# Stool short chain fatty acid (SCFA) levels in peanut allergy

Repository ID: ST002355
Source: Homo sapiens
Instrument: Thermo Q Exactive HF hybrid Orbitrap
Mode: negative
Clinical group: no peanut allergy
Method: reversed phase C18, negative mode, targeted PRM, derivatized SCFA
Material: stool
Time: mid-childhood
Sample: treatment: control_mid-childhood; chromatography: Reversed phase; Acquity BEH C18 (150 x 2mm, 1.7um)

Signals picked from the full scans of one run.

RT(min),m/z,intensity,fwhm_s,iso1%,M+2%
10.80,436.1011,7.6e3,2,-,-
10.80,185.1175,5.0e3,9,-,-
10.80,161.9126,4.5e3,3,-,-
10.81,413.1468,4.4e3,2,-,-
10.81,277.9064,4.0e3,9,-,-
10.81,316.8911,5.0e3,2,-,-
10.81,330.9587,4.9e3,3,-,-
10.81,171.8310,4.8e3,3,-,-
10.81,182.9878,4.7e3,30,-,-
10.81,323.1500,4.4e3,3,-,-
10.82,222.8988,4.1e3,14,-,-
10.83,482.2044,4.2e3,2,-,-
10.83,357.1742,1.9e4,5,-,-
10.83,332.8466,4.3e3,4,-,-
10.84,171.8308,6.3e3,3,-,-
10.84,359.0918,4.9e3,3,-,-
10.84,179.8915,4.0e3,6,-,-
10.85,369.1204,1.8e4,3,20,-
10.85,483.3327,1.8e4,3,30,-
10.85,323.1149,1.4e4,3,-,-
10.85,437.1079,9.8e3,3,-,-
10.85,386.1107,8.7e3,3,-,-
10.85,235.8631,7.9e3,3,-,-
10.85,417.9250,4.8e3,5,-,-
10.85,241.1443,4.1e3,11,-,-
10.85,174.9152,3.8e3,2,-,-
10.85,160.8917,3.8e3,7,-,-
10.86,387.1145,4.8e3,12,-,-
10.86,209.8333,3.8e3,8,-,-
10.86,374.2084,7.2e3,2,-,-
10.86,343.0794,8.8e3,3,-,-
10.86,174.9963,5.6e3,14,-,-
10.86,159.8858,4.0e3,4,-,-
10.86,226.9003,3.7e3,5,-,-
10.87,350.0605,1.5e4,3,-,-
10.87,226.9176,4.1e3,9,-,-
10.87,393.1355,3.6e3,3,-,-
10.87,201.9318,3.6e3,8,-,-
10.87,299.0632,5.8e3,2,-,-
10.87,392.8695,4.5e3,17,-,-
10.87,266.9476,4.2e3,2,-,-
10.87,256.8894,4.1e3,5,-,-
10.88,272.0444,6.0e3,3,-,-
10.88,404.8432,4.4e3,6,-,-
10.88,343.1584,4.4e3,7,-,-
10.88,187.1332,1.2e4,4,-,-
10.88,307.0799,1.0e4,4,-,-
10.88,171.8310,6.2e3,3,-,-
10.88,157.8714,5.8e3,8,-,-
10.88,449.1501,3.9e3,2,-,-
10.88,195.9269,3.7e3,2,-,-
10.88,179.9019,3.6e3,4,-,-
10.89,356.2290,1.9e4,3,21,-
10.89,351.1237,8.5e3,3,-,-
10.89,305.1183,7.3e3,2,-,-
10.89,269.1217,3.6e3,2,-,-
10.90,447.1435,4.0e3,3,-,-
10.90,422.1835,2.5e4,3,18,-
10.90,324.1392,2.3e4,3,18,-
10.90,392.1268,1.0e4,3,-,-
10.90,341.1293,7.7e3,3,-,-
10.90,271.1915,5.9e3,4,-,-
10.90,314.1105,5.4e3,3,-,-
10.90,328.1669,4.4e3,10,-,-
10.91,278.1337,2.1e4,3,13,-
10.91,303.1462,7.7e3,4,-,-
10.91,246.1636,4.0e3,2,-,-
10.93,275.1151,1.3e4,3,-,-
10.93,481.0421,5.0e3,2,-,-
10.93,321.1203,1.2e4,3,-,-
10.93,338.1106,4.4e3,2,-,-
10.94,171.8312,6.7e3,5,-,-
10.94,389.1081,5.2e3,3,-,-
10.94,333.1296,4.3e3,2,-,-
10.94,265.1421,1.9e4,3,-,-
10.94,413.1582,1.5e4,3,-,-
10.95,481.1456,4.1e3,2,-,-
10.96,349.1880,4.9e3,2,-,-
10.96,235.0973,4.4e3,3,-,-
10.97,318.9520,3.7e3,4,-,-
